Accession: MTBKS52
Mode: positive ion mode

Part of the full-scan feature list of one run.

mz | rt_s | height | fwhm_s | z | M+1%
338.281 | 772 | 4.0e1 | 4 | - | -
241.888 | 772 | 2.3e1 | 5 | - | -
453.416 | 773 | 1.3e1 | 4 | - | -
335.270 | 773 | 2.2e1 | 5 | - | -
145.957 | 773 | 2.2e1 | 9 | - | -
113.018 | 774 | 2.8e1 | 12 | - | -
143.963 | 774 | 4.7e1 | 18 | - | -
363.323 | 774 | 4.3e1 | 5 | - | -
364.334 | 774 | 2.0e1 | 5 | - | -
186.985 | 775 | 2.7e1 | 9 | - | -
143.967 | 776 | 5.1e1 | 4 | - | -
338.288 | 776 | 3.5e1 | 6 | - | -
178.995 | 777 | 1.2e1 | 3 | - | -
139.991 | 777 | 6.9e1 | 11 | - | -
158.967 | 778 | 3.6e1 | 13 | - | -
565.218 | 778 | 1.9e1 | 5 | - | -
380.353 | 778 | 1.5e1 | 3 | - | -
385.301 | 779 | 4.6e1 | 12 | - | -
241.891 | 780 | 2.1e1 | 7 | - | -
141.960 | 781 | 4.2e1 | 12 | - | -
145.953 | 781 | 2.0e1 | 5 | - | -
144.984 | 782 | 1.3e1 | 7 | - | -
115.967 | 783 | 3.8e1 | 52 | - | -
408.380 | 784 | 2.1e1 | 5 | - | -
335.267 | 784 | 1.7e1 | 3 | - | -
634.460 | 784 | 1.5e1 | 6 | - | -
145.958 | 784 | 2.4e1 | 6 | - | -
364.349 | 784 | 2.1e1 | 5 | - | -
491.178 | 785 | 2.4e1 | 2 | - | -
113.967 | 785 | 2.9e1 | 7 | - | -
137.970 | 785 | 1.6e1 | 8 | - | -
243.894 | 786 | 2.8e1 | 3 | - | -
143.964 | 786 | 4.5e1 | 12 | - | -
165.988 | 786 | 2.4e1 | 9 | - | -
341.276 | 787 | 1.9e1 | 6 | - | -
117.963 | 787 | 1.9e1 | 9 | - | -
154.967 | 787 | 1.3e1 | 7 | - | -
284.922 | 787 | 1.3e1 | 3 | - | -
139.993 | 788 | 5.9e1 | 7 | - | -
509.300 | 788 | 4.9e1 | 16 | - | -
156.993 | 788 | 1.4e1 | 2 | - | -
614.507 | 788 | 1.4e1 | 5 | - | -
435.262 | 789 | 3.4e1 | 8 | - | -
263.244 | 789 | 3.0e1 | 7 | - | -
614.482 | 789 | 1.3e1 | 6 | - | -
112.520 | 790 | 3.3e1 | 47 | 1 | 9
429.323 | 790 | 2.2e1 | 4 | - | -
418.241 | 790 | 1.6e1 | 5 | - | -
408.384 | 790 | 1.4e1 | 4 | - | -
114.019 | 790 | 1.2e1 | 5 | - | -
139.991 | 790 | 6.7e1 | 11 | - | -
363.315 | 791 | 1.2e1 | 4 | - | -
417.250 | 792 | 6.5e1 | 25 | - | -
178.998 | 792 | 1.2e1 | 6 | - | -
113.962 | 793 | 2.6e1 | 5 | - | -
144.986 | 793 | 1.2e1 | 6 | - | -
243.887 | 794 | 2.5e1 | 5 | - | -
186.978 | 794 | 3.7e1 | 5 | - | -
457.239 | 794 | 2.8e1 | 7 | - | -
137.965 | 794 | 1.3e1 | 4 | - | -
113.020 | 795 | 2.9e1 | 11 | - | -
435.263 | 795 | 4.2e1 | 5 | - | -
241.894 | 795 | 3.0e1 | 4 | - | -
153.962 | 795 | 1.2e1 | 2 | - | -
243.891 | 796 | 3.0e1 | 4 | - | -
263.242 | 796 | 2.7e1 | 5 | - | -
113.969 | 796 | 3.1e1 | 10 | - | -
491.176 | 796 | 2.9e1 | 5 | - | -
145.955 | 796 | 2.3e1 | 7 | - | -
436.259 | 796 | 1.5e1 | 6 | - | -
138.979 | 796 | 1.3e1 | 7 | - | -
184.990 | 799 | 5.9e1 | 29 | - | -
142.986 | 799 | 1.4e1 | 3 | - | -
113.019 | 800 | 3.1e1 | 12 | - | -
112.522 | 800 | 3.0e1 | 3 | - | -
141.981 | 800 | 5.1e1 | 7 | - | -
114.018 | 800 | 1.3e1 | 5 | - | -
338.279 | 801 | 3.6e1 | 2 | - | -
491.184 | 802 | 4.1e1 | 5 | - | -
243.885 | 802 | 3.2e1 | 3 | - | -
145.961 | 802 | 2.3e1 | 8 | - | -
487.358 | 803 | 3.7e1 | 6 | - | -
144.986 | 803 | 1.7e1 | 5 | - | -
128.958 | 803 | 1.4e1 | 3 | - | -
263.245 | 803 | 2.7e1 | 4 | - | -
110.021 | 805 | 2.6e1 | 47 | - | -
482.409 | 805 | 2.5e1 | 7 | - | -
537.190 | 805 | 2.1e1 | 3 | - | -
101.010 | 805 | 1.8e1 | 2 | - | -
541.203 | 805 | 3.3e1 | 4 | - | -
336.332 | 805 | 2.0e1 | 5 | - | -
418.257 | 805 | 1.7e1 | 6 | - | -
156.991 | 805 | 1.3e1 | 4 | - | -
483.278 | 807 | 7.1e1 | 5 | - | -
965.542 | 807 | 2.7e1 | 6 | - | -
578.200 | 807 | 2.1e1 | 3 | - | -
284.921 | 807 | 1.5e1 | 6 | - | -
140.999 | 807 | 3.7e1 | 27 | - | -
536.206 | 807 | 2.1e1 | 5 | - | -
448.267 | 808 | 4.2e1 | 8 | - | -
491.284 | 808 | 2.8e1 | 7 | - | -
100.014 | 808 | 2.3e1 | 4 | - | -
291.616 | 808 | 1.9e1 | 6 | - | -
291.119 | 808 | 1.5e1 | 5 | - | -
538.199 | 808 | 1.3e1 | 5 | - | -
270.104 | 809 | 6.8e1 | 7 | - | -
304.982 | 809 | 2.6e1 | 3 | - | -
302.983 | 809 | 5.6e1 | 8 | - | -
110.018 | 809 | 2.2e1 | 11 | - | -
270.600 | 810 | 2.0e1 | 8 | - | -
483.282 | 810 | 7.1e1 | 6 | - | -
182.970 | 810 | 3.6e1 | 3 | - | -
511.233 | 810 | 1.3e1 | 5 | - | -
639.125 | 811 | 1.6e1 | 5 | - | -
284.913 | 811 | 1.3e1 | 6 | - | -
443.347 | 811 | 3.5e1 | 4 | - | -
144.990 | 811 | 1.7e1 | 6 | - | -
509.300 | 811 | 1.6e1 | 5 | - | -
243.888 | 812 | 2.9e1 | 5 | - | -
541.193 | 812 | 3.9e1 | 6 | - | -
223.989 | 812 | 2.0e1 | 6 | - | -
101.013 | 812 | 1.4e1 | 9 | - | -
290.614 | 813 | 2.8e1 | 3 | - | -
536.197 | 813 | 2.3e1 | 3 | - | -
966.546 | 813 | 1.4e1 | 3 | - | -
111.523 | 814 | 5.8e1 | 100 | - | -
448.274 | 814 | 3.5e1 | 5 | - | -
540.203 | 814 | 3.0e1 | 14 | - | -
443.342 | 814 | 2.9e1 | 5 | - | -
484.286 | 814 | 1.8e1 | 5 | - | -
421.363 | 814 | 1.7e1 | 9 | - | -
313.267 | 814 | 1.6e1 | 2 | - | -
115.969 | 815 | 2.9e1 | 6 | - | -
241.891 | 815 | 2.6e1 | 8 | - | -
156.996 | 815 | 1.8e1 | 3 | - | -
144.986 | 816 | 1.2e1 | 4 | - | -
113.967 | 816 | 2.6e1 | 11 | - | -
536.179 | 816 | 2.3e1 | 4 | - | -
466.274 | 817 | 4.2e1 | 8 | - | -
448.267 | 817 | 3.5e1 | 4 | - | -
154.978 | 817 | 1.8e1 | 6 | - | -
537.207 | 817 | 3.1e1 | 4 | - | -
965.562 | 818 | 3.0e1 | 5 | - | -
100.015 | 818 | 2.2e1 | 10 | - | -
291.614 | 818 | 1.6e1 | 6 | - | -
112.519 | 818 | 3.6e1 | 28 | - | -
435.264 | 818 | 1.8e1 | 7 | - | -
270.601 | 818 | 1.5e1 | 3 | - | -
182.969 | 819 | 3.2e1 | 9 | - | -
443.347 | 819 | 2.3e1 | 5 | - | -
158.963 | 819 | 2.1e1 | 6 | - | -
101.510 | 819 | 1.8e1 | 10 | - | -
141.985 | 819 | 3.3e1 | 8 | - | -
284.920 | 819 | 1.3e1 | 6 | - | -
304.975 | 820 | 1.8e1 | 6 | - | -
834.631 | 820 | 1.3e1 | 6 | - | -
277.225 | 820 | 2.6e1 | 5 | - | -
511.239 | 820 | 1.4e1 | 3 | - | -
140.998 | 822 | 3.6e1 | 10 | - | -
607.266 | 822 | 2.1e1 | 7 | - | -
291.606 | 822 | 1.3e1 | 5 | - | -
300.981 | 822 | 1.2e1 | 6 | - | -
290.616 | 823 | 3.2e1 | 9 | 2 | 41
101.074 | 824 | 2.7e1 | 14 | - | -
336.331 | 825 | 6.5e1 | 12 | - | -
491.290 | 825 | 3.5e1 | 5 | - | -
452.405 | 825 | 1.6e1 | 3 | - | -
144.989 | 826 | 1.4e1 | 4 | - | -
263.246 | 826 | 2.4e1 | 6 | - | -
429.337 | 826 | 1.9e1 | 4 | - | -
114.014 | 826 | 1.2e1 | 7 | - | -
141.961 | 827 | 3.4e1 | 10 | - | -
270.606 | 827 | 1.7e1 | 7 | - | -
145.958 | 828 | 2.0e1 | 4 | - | -
448.268 | 828 | 4.4e1 | 11 | - | -
556.458 | 828 | 1.3e1 | 5 | - | -
491.282 | 829 | 2.1e1 | 3 | - | -
542.194 | 829 | 2.1e1 | 6 | - | -
540.446 | 829 | 1.6e1 | 5 | - | -
538.198 | 829 | 1.5e1 | 2 | - | -
483.285 | 829 | 7.1e1 | 4 | - | -
165.989 | 829 | 1.5e1 | 4 | - | -
483.278 | 830 | 7.0e1 | 9 | - | -
965.544 | 830 | 3.4e1 | 8 | 1 | 50
452.405 | 830 | 2.6e1 | 8 | - | -
512.416 | 830 | 2.3e1 | 8 | - | -
142.996 | 830 | 1.6e1 | 6 | - | -
302.986 | 831 | 5.4e1 | 6 | - | -
271.099 | 831 | 3.3e1 | 9 | - | -
545.407 | 831 | 1.8e1 | 5 | - | -
536.192 | 831 | 1.7e1 | 5 | - | -
184.994 | 831 | 6.1e1 | 9 | - | -
290.611 | 831 | 3.2e1 | 4 | - | -
141.989 | 832 | 3.0e1 | 3 | - | -
524.386 | 832 | 2.1e1 | 5 | - | -
263.242 | 832 | 1.9e1 | 3 | - | -
484.281 | 832 | 1.4e1 | 6 | - | -
270.597 | 832 | 1.3e1 | 5 | - | -
394.359 | 832 | 1.3e1 | 5 | - | -
111.522 | 833 | 6.3e1 | 11 | - | -
